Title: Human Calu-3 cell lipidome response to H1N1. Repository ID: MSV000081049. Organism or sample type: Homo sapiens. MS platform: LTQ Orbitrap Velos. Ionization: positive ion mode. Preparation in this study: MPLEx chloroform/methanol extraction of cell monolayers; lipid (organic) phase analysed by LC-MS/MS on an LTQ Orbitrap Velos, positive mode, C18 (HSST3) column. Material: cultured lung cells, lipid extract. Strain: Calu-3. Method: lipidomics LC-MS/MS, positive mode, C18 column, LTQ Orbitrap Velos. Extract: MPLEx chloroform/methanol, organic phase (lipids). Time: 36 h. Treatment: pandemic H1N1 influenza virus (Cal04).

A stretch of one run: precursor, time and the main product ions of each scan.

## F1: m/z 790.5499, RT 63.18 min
INTENSE (over 30%): 184.0923,606.6018,323.3436,185.0756,322.3865,667.7457 | MODERATE (5 to 30%): 650.5531,773.6454,350.3266,732.6705,649.4727,295.3472,738.7842,748.6337

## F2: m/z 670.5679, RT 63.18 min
INTENSE (over 30%): 283.2600,268.2611,311.2905,97.1011,282.2768,331.1135,373.6917,344.8943,350.7237,629.3301,213.7563,267.7715,119.0238,185.1692

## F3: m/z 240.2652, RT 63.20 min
INTENSE (over 30%): 222.1724,111.1266,181.1530 | MODERATE (5 to 30%): 223.1446,196.1071,153.0994,180.0791,119.0041 | FAINT (up to 5%): 133.1642,152.0679,139.1061,208.0902,123.1186,144.1761

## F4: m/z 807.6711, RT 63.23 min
INTENSE (over 30%): 748.7754,711.5753,469.4205,644.7260,762.1842,703.3523,792.1018,361.3489,789.3833,666.6511,261.1717,627.2673,278.3486,424.1164

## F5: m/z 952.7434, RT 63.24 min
INTENSE (over 30%): 894.7693 | MODERATE (5 to 30%): 467.4257,903.3488,752.5463,383.3134,934.8394,829.5962,892.4604,758.7478,893.3903,465.3282,736.7267,381.2727,546.4720

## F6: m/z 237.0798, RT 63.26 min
INTENSE (over 30%): 116.9664,195.0330 | MODERATE (5 to 30%): 134.9767 | FAINT (up to 5%): 237.0797,152.9870

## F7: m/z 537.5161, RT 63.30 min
INTENSE (over 30%): 537.5159,95.0843,109.0997,239.2332,123.1151,97.0999,297.2745 | MODERATE (5 to 30%): 99.1156,282.2747,257.2444,111.1153,137.1303,113.1305,221.2231

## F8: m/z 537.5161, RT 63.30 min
INTENSE (over 30%): 537.5222,281.2404 | MODERATE (5 to 30%): 297.2427,141.0970,263.2534,169.0605,225.2400,137.0454,311.3355 | FAINT (up to 5%): 155.1381,519.5300,363.3227,113.1208,440.3842

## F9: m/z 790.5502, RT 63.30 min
INTENSE (over 30%): 666.8160,184.1391,580.8356,644.6227,668.1135,649.6931,772.9269 | MODERATE (5 to 30%): 534.4500,184.9469,509.0522,616.6829,535.7655,740.4647,277.1693

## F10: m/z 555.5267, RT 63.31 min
INTENSE (over 30%): 499.3773,545.6498,537.3926,527.2852 | MODERATE (5 to 30%): 538.3222,383.2797,401.2872,539.2642,279.9949,179.2068

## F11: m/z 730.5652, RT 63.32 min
INTENSE (over 30%): 339.2843 | MODERATE (5 to 30%): 367.3153,392.2867,184.0704 | FAINT (up to 5%): 364.2557,294.3113,265.2484

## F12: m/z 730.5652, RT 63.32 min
INTENSE (over 30%): 712.6082,675.3009,392.2545,711.7321,693.8055,339.2936 | MODERATE (5 to 30%): 184.0869,364.3762,562.6400,399.4320,625.3907,363.3378,557.5630,617.5834

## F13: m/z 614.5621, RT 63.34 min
INTENSE (over 30%): 264.2647 | MODERATE (5 to 30%): 541.8293,609.1080,208.8289,556.9857,332.9308,291.3208,261.9978

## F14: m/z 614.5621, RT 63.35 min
INTENSE (over 30%): 264.2342 | FAINT (up to 5%): 597.5311,596.5506,175.1170,297.3588,315.2522,275.3177

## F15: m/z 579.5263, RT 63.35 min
INTENSE (over 30%): 579.5255,95.0843 | MODERATE (5 to 30%): 109.0997,123.1151,97.0999,239.2332,137.1305,111.1153,267.2643 | FAINT (up to 5%): 151.1459,125.1305,249.2540,221.2233,165.1614

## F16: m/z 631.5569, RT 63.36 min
INTENSE (over 30%): 315.2635,203.1763 | MODERATE (5 to 30%): 389.2993,297.2533,631.5491,217.1917,121.0994,133.0992,264.2646,333.2740,95.0842,189.1609,391.3151,135.1149

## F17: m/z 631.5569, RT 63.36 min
INTENSE (over 30%): 391.3487,613.6234,315.2874,389.3459 | MODERATE (5 to 30%): 297.2650,217.1865,203.2417,539.5982 | FAINT (up to 5%): 371.3458,299.3591,333.2823,231.2039,265.2685,317.3046

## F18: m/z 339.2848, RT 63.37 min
INTENSE (over 30%): 339.2843,95.0843,121.0994,97.0999,135.1148,109.0997 | MODERATE (5 to 30%): 149.1302,93.0686,107.0841,111.1153,123.1151,97.0635,163.1456,247.2383

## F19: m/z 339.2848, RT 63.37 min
INTENSE (over 30%): 265.2289,247.2552 | MODERATE (5 to 30%): 135.0781,149.1632,121.0995,81.0835,266.2290,191.1964,111.1133,165.0533,107.0913,177.2053,321.3010,125.1174

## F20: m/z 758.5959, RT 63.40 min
INTENSE (over 30%): 392.3085,364.2760 | MODERATE (5 to 30%): 420.3430,367.3289,740.6602,395.3829,339.2908 | FAINT (up to 5%): 617.6741,446.3371,390.3154

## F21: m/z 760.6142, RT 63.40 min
INTENSE (over 30%): 184.0040,619.6423,393.3128,742.6052 | MODERATE (5 to 30%): 392.3061,365.2428,394.2646,462.2123,364.2219,366.2648,368.3244,421.4481,422.3819,396.3809

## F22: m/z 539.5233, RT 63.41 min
INTENSE (over 30%): 282.3246,283.2597,264.2616,298.3697,226.1711,225.0453 | MODERATE (5 to 30%): 227.2301,169.2156,127.0633,141.1814,124.1462,128.0941,125.1324,170.1969

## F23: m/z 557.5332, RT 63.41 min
INTENSE (over 30%): 539.6537,333.2904,489.4667,403.4637 | MODERATE (5 to 30%): 326.3642

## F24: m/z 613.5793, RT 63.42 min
INTENSE (over 30%): 297.1965,315.3796,371.4070,263.3032,357.2884 | MODERATE (5 to 30%): 358.1662,397.3775,554.2939,185.1259,313.2976,421.2299,241.2356,295.2592,273.2834

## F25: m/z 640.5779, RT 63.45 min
INTENSE (over 30%): 264.2822,622.7073,387.2349,623.8096,416.4214,501.3354,581.3729 | MODERATE (5 to 30%): 455.3416,606.0648,414.3418,583.8638,410.4131,367.4114,585.5579

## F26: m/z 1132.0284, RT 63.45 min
INTENSE (over 30%): 498.3048,521.7076,1097.1924,1072.0701,668.4631,548.4734,662.5807,492.5139,1011.6600,985.7581,848.0249 | MODERATE (5 to 30%): 481.5238,486.0205,627.6968

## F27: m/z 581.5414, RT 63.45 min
INTENSE (over 30%): 95.0842,109.0997,97.0998,123.1151 | MODERATE (5 to 30%): 96.0875,111.1152,110.1029,239.2331,124.1184,137.1304,240.2361,313.2686,525.0911,98.1032

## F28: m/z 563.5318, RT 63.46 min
INTENSE (over 30%): 307.3017,289.3323 | MODERATE (5 to 30%): 297.2814,177.2286,135.1029,163.1326,121.1357,191.1485,137.1259,149.1192,123.1229 | FAINT (up to 5%): 308.3004,251.2587,219.1855

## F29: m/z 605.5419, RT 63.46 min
INTENSE (over 30%): 95.0844,109.0998,97.1000,123.1152 | MODERATE (5 to 30%): 121.0995,135.1149,111.1154,605.5404,149.1303,93.0687,137.1306,107.0842,293.2799 | FAINT (up to 5%): 275.2694

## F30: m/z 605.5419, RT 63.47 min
INTENSE (over 30%): 293.2622,265.3089,267.1436 | MODERATE (5 to 30%): 321.3323,239.2021,349.3537,247.2687,275.2141,313.2863,587.7299,531.5729,294.2839,193.1894,249.1667

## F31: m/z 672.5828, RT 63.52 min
INTENSE (over 30%): 654.6815,612.5795,655.6450 | MODERATE (5 to 30%): 538.5884,652.7842,637.5341,311.2562,434.2681,459.2746,427.2962,615.6473,428.2979,645.4012 | FAINT (up to 5%): 371.1798

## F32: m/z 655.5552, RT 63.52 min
INTENSE (over 30%): 311.2323,655.5547,293.2221 | MODERATE (5 to 30%): 269.2223,283.2376,227.1759,213.1606,385.2684,329.2427,173.1297,131.0836,199.1451,161.1299,159.1144

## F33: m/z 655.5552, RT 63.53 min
INTENSE (over 30%): 311.2446,637.5872,385.2769,293.2114 | MODERATE (5 to 30%): 387.2686,269.1944,329.2927,227.1814,563.5481 | FAINT (up to 5%): 283.2686,295.2948,341.2686,367.3613,213.1677

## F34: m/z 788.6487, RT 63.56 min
INTENSE (over 30%): 184.0691,732.3317,731.3976 | MODERATE (5 to 30%): 733.4156,475.4289,588.4982,647.3908,729.7162,489.3990,270.2540,664.6273,612.4393,770.9484 | FAINT (up to 5%): 506.5299

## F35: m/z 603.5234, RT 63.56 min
INTENSE (over 30%): 253.3000,529.6303 | MODERATE (5 to 30%): 267.2878

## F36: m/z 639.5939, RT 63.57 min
INTENSE (over 30%): 639.5884,621.5886,387.2087 | MODERATE (5 to 30%): 312.3239,283.1440,415.3439,366.2985,512.8375,515.6253,284.3412,542.4506,371.1802,604.4432,335.2709

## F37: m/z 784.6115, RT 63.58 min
INTENSE (over 30%): 184.0704,395.3461,339.2842,393.3309 | MODERATE (5 to 30%): 421.3615,390.2720,311.2540,95.0844,446.3331,392.2873,109.0999,292.2952,121.0990,367.3144

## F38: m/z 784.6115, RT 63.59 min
INTENSE (over 30%): 390.2853,446.2987,392.2633,766.6908,364.2111,395.3451 | MODERATE (5 to 30%): 393.3163,725.5925,421.3485,339.3549,418.3081,474.2794,184.0795,643.7009

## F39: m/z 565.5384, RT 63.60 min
INTENSE (over 30%): 97.0999,111.1153,98.1032 | MODERATE (5 to 30%): 95.0843,565.5417,112.1186,109.0997,125.1306,96.0875,110.1030,123.1148,121.0995 | FAINT (up to 5%): 298.2795,282.2747

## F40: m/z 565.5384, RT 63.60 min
INTENSE (over 30%): 309.3421,290.2820,289.2708,135.0687 | MODERATE (5 to 30%): 177.2270,281.3522,282.1862,150.1594,137.0455,163.1806,209.1464,164.1080,241.2966,253.2751

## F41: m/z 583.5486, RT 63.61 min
INTENSE (over 30%): 564.9084,565.6825,315.2491 | MODERATE (5 to 30%): 512.5864,313.1147,441.5272,566.4271,269.1859,425.2985,312.2589,437.5362,267.3202,314.1003,239.2657

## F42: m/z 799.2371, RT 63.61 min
INTENSE (over 30%): 739.6808,618.7720,616.7781,617.7527 | MODERATE (5 to 30%): 265.2369,738.7395,184.1292,264.2579,620.8234,615.7456,635.6449,636.7485,614.7214,633.8625

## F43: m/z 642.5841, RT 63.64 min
INTENSE (over 30%): 624.6522,625.6095,607.5928,341.3292 | MODERATE (5 to 30%): 342.3171,453.4093,425.4371,339.3660,369.2773,340.3297,467.4906,481.5098,383.2509,537.5413

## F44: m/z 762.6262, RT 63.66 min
INTENSE (over 30%): 184.0826,621.7704,639.7780 | MODERATE (5 to 30%): 283.1237,619.8075,281.0941,727.7362,365.2366,430.1592,506.9525,620.6828,360.3771,617.7888,431.4051

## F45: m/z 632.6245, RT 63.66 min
INTENSE (over 30%): 264.2646,265.2680 | MODERATE (5 to 30%): 282.2749,283.2784,252.2647,253.2682,95.0843,109.0996,632.6217,97.0998 | FAINT (up to 5%): 615.6187,121.0993,135.1148,123.1150

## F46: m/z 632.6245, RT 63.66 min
INTENSE (over 30%): 615.6342,264.2299,265.2411 | MODERATE (5 to 30%): 603.6302,282.2435 | FAINT (up to 5%): 283.3047,369.3644,559.6105,266.2955,368.3324

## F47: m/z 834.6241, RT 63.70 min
INTENSE (over 30%): 361.2686,474.3636 | MODERATE (5 to 30%): 376.3885,203.1762,184.0702,119.0839,129.0527,95.0843,133.0993,91.0530,121.0995,105.0684,131.0836,93.0686

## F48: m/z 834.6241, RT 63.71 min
INTENSE (over 30%): 474.4388 | MODERATE (5 to 30%): 816.6929,361.2655

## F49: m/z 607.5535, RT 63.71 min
INTENSE (over 30%): 607.5483,95.0844 | MODERATE (5 to 30%): 109.0998,97.1000,96.0876,123.1152,110.1031,121.0995,111.1153,135.1148,266.2522,98.1033,265.2491,136.1182

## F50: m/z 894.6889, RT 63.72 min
INTENSE (over 30%): 894.6857,184.0232,835.8259,834.7581 | MODERATE (5 to 30%): 490.4361,709.7848,876.2980,589.7690,876.9130,864.7460,207.9829,306.0633,467.5074,796.7174

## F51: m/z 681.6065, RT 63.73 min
INTENSE (over 30%): 663.5692 | MODERATE (5 to 30%): 537.6440,664.6176,621.5082,383.2858,645.6706,311.2076,384.2543,397.3266,623.5472,443.2579,672.8582,557.6177,293.1270

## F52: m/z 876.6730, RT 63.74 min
INTENSE (over 30%): 183.9887,817.6177,858.5308 | MODERATE (5 to 30%): 693.5616,816.6487,859.5306,834.4535,592.5714,752.8247 | FAINT (up to 5%): 735.7498,620.8622,696.8667,846.7045,708.6375

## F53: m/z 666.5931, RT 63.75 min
INTENSE (over 30%): 311.2900 | MODERATE (5 to 30%): 367.3151,339.2853,631.5528 | FAINT (up to 5%): 648.6156,95.0845,97.1001,135.1156

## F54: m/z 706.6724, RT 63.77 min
INTENSE (over 30%): 184.0705 | FAINT (up to 5%): 185.0741,580.3552

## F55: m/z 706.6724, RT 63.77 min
INTENSE (over 30%): 706.6772,184.0035,565.5731 | MODERATE (5 to 30%): 580.3682,648.6915,688.8142,630.7891,579.4718,545.4498,689.7130 | FAINT (up to 5%): 581.3898,465.4928,393.3268,454.2683

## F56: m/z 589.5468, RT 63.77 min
INTENSE (over 30%): 97.0999,111.1153 | MODERATE (5 to 30%): 95.0843,109.0997,589.5476,123.1151,135.1148,121.0995,125.1307,265.2489,149.1302 | FAINT (up to 5%): 323.2892,137.1306,307.2951

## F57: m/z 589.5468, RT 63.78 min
INTENSE (over 30%): 307.2784,289.3217 | MODERATE (5 to 30%): 571.6617,323.3744,163.1518,308.3206,265.3234,149.1950,191.1758,321.2861,572.6191,135.0703,150.9890,219.2180

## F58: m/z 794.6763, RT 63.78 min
INTENSE (over 30%): 264.2647,184.0706 | MODERATE (5 to 30%): 252.2650,282.2751 | FAINT (up to 5%): 146.9796,616.6296,735.5192,632.6248,368.3835

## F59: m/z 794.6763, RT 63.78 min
INTENSE (over 30%): 614.6684,264.2166,632.6597 | MODERATE (5 to 30%): 616.6585 | FAINT (up to 5%): 602.6654,368.3569,615.3792,735.6423

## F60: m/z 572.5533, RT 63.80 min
INTENSE (over 30%): 570.3260,555.4949,554.5269,538.4635,515.8832,385.1910 | MODERATE (5 to 30%): 275.2150,135.0838,545.4661,476.4387,460.9951,562.2136,350.3523,541.4460

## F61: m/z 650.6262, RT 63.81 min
INTENSE (over 30%): 650.6352,632.6273 | MODERATE (5 to 30%): 284.2906,265.2676,95.0845,368.3203,109.0996,266.2811,123.1144,121.1000,264.2644,558.5271,97.0997,135.1145

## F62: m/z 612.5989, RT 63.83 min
INTENSE (over 30%): 264.2282 | MODERATE (5 to 30%): 366.4254

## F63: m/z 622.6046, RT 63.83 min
INTENSE (over 30%): 604.6678 | MODERATE (5 to 30%): 586.5445,577.9742,530.6277,566.4304,283.2701,382.3680,548.4562,543.4726,497.2753,564.3286,273.0069,581.4738,593.6774

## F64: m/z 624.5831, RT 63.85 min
INTENSE (over 30%): 606.6467 | MODERATE (5 to 30%): 339.3648,340.3864,283.2903,567.9869,607.5711,314.3495,311.3285,470.5321 | FAINT (up to 5%): 478.2509,549.5787,524.3456,397.1884,210.1776

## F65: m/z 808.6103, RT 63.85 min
INTENSE (over 30%): 184.0704,361.2684,362.2716,146.9796,626.5742 | MODERATE (5 to 30%): 351.3762,350.3722,119.0839,448.3482,164.0062,129.0529,449.3532,750.5629,95.0843

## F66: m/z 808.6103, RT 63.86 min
INTENSE (over 30%): 750.5540,449.4306,448.2874,766.6075,629.7372 | MODERATE (5 to 30%): 791.5553,361.1421,749.9348,362.4291,773.6432,420.3687,278.1581,751.6736,646.6237

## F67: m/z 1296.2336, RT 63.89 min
INTENSE (over 30%): 1278.2670,902.1754,1264.3318,883.5470,1234.9384,740.8290,867.4775,923.3474,1225.3309,644.0665,1117.4891,714.4854,817.0553,1166.0734

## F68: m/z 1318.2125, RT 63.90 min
INTENSE (over 30%): 670.7174 | MODERATE (5 to 30%): 1273.4760,656.0388,1230.3367,1300.2174,1272.4624,1010.5264,586.5527,671.8765,1131.4011,451.3603,1182.4442,1135.0168,836.6270

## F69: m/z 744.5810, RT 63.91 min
INTENSE (over 30%): 183.9948,603.5917 | MODERATE (5 to 30%): 684.5471,726.6421,504.3713 | FAINT (up to 5%): 685.5939,378.2825,406.2781,480.4294

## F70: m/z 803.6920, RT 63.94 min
INTENSE (over 30%): 184.0153,662.6787 | MODERATE (5 to 30%): 785.7385,184.9859,185.9854 | FAINT (up to 5%): 760.6667,661.6821

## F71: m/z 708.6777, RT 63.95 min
INTENSE (over 30%): 184.0702 | MODERATE (5 to 30%): 185.0739,186.0752,551.3189,607.3701,211.2061,150.0531 | FAINT (up to 5%): 557.9721,142.8468,313.9277,123.8852,118.1087

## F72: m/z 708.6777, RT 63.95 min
INTENSE (over 30%): 691.4888,663.5156,184.0756,690.5681 | MODERATE (5 to 30%): 667.4209,650.8066,582.4905,665.5002,603.6065,585.6500,397.2559,563.6584,664.5580,692.0963

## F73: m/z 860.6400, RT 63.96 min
INTENSE (over 30%): 184.0705,387.2841 | MODERATE (5 to 30%): 376.3880,93.0686,474.3631,95.0843,119.0839,91.0531,105.0685,185.0739,107.0839,109.0998,133.0993,121.0994

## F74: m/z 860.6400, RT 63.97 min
INTENSE (over 30%): 474.5134,184.1448,801.7607,630.5934,376.4470,719.6339,736.6232 | MODERATE (5 to 30%): 678.7622,455.5486,842.7911,655.6306,802.8468,843.7904,687.6895

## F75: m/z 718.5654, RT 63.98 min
INTENSE (over 30%): 183.9704 | MODERATE (5 to 30%): 577.5544 | FAINT (up to 5%): 478.3235,700.6580,699.8975

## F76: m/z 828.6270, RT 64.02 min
INTENSE (over 30%): 687.6648,183.9987 | MODERATE (5 to 30%): 184.9963,810.8607 | FAINT (up to 5%): 186.0638,785.6147

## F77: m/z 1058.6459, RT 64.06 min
INTENSE (over 30%): 1040.9330,1022.7157,751.5802,1020.7534 | MODERATE (5 to 30%): 1002.7383,478.4258,622.5042,468.3521,935.7133,1041.6006,719.7065,748.6759,747.7312,477.4684

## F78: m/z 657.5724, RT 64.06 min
INTENSE (over 30%): 313.2482,657.5711 | MODERATE (5 to 30%): 387.2841,201.1607,295.2378,215.1762,173.1300,264.2647,331.2584,121.0995,95.0843,159.1145,145.0991,109.0997

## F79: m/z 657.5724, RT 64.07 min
INTENSE (over 30%): 639.6328,389.3087,387.2964,313.2330 | MODERATE (5 to 30%): 295.3040,215.1275,565.5807,638.8206,369.2990 | FAINT (up to 5%): 201.2323,601.7014,331.3084,290.3343,583.5574

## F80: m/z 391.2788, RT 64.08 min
INTENSE (over 30%): 148.9957,279.1994,373.4220,293.3292,261.1528 | MODERATE (5 to 30%): 349.3571,317.2250,167.0345,273.2656,113.0549,355.4243,305.2631,299.0560,199.2004

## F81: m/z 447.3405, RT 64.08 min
INTENSE (over 30%): 149.0210,349.3608 | FAINT (up to 5%): 95.0841,184.0708,145.9426,313.0138,250.2136,138.8824,392.3217,109.0167,266.7009,203.1754

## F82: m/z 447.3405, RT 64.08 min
INTENSE (over 30%): 349.3309,350.3499 | MODERATE (5 to 30%): 373.3831,442.3272,377.4576 | FAINT (up to 5%): 389.1434,429.2542

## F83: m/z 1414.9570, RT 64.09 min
INTENSE (over 30%): 1397.2043,775.0917,848.6637,666.6713,870.1096,918.0795,1228.9814,1010.7144,880.9690,667.7797,712.2287,1383.0107,1396.1381,806.5458

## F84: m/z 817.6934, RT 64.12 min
INTENSE (over 30%): 184.0290 | MODERATE (5 to 30%): 799.7252,184.9979,186.0040 | FAINT (up to 5%): 758.6469

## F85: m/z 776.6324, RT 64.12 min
INTENSE (over 30%): 183.9827 | MODERATE (5 to 30%): 591.5671,184.9887,635.6520,185.9931 | FAINT (up to 5%): 392.3287,733.6245,758.6544

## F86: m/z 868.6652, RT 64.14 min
INTENSE (over 30%): 183.9997 | MODERATE (5 to 30%): 770.6326,781.7239,825.5641,464.3563,528.3176,809.7867,850.5431,673.5886,584.3837,488.4256,542.5837,685.5310,661.6348

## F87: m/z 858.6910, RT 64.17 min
INTENSE (over 30%): 840.6155,184.0768,815.6956,849.1447 | MODERATE (5 to 30%): 846.4814,696.6870,756.9017,497.2589,533.1895,735.4132,542.4336,799.1743,673.4995,651.0367

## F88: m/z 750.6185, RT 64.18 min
INTENSE (over 30%): 605.7606,627.6184,184.0534 | MODERATE (5 to 30%): 626.5447,527.5240,466.5605,429.4429,707.6152,347.2180,604.3840,731.8362,653.5679,423.0719,572.4623

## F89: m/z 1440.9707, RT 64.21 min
INTENSE (over 30%): 1423.0817,1418.7927,1317.9193,748.8062,838.4830,720.8861,1381.1979,1409.0089,1392.5862,666.8002,1300.1031,1406.0907,1423.8213 | MODERATE (5 to 30%): 707.6727

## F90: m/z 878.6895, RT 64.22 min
INTENSE (over 30%): 819.7170,184.0091,860.7078 | MODERATE (5 to 30%): 695.6683,694.9867,818.7772,737.8201,859.7644,755.6809,262.0560,716.6737,836.4607,801.9717,848.7534

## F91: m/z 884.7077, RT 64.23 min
INTENSE (over 30%): 825.8246,841.6945,488.2554,824.4659,546.4453,545.3456,487.2486,492.3968,838.8599,805.6055,751.6406,615.6809,797.4941,866.8754
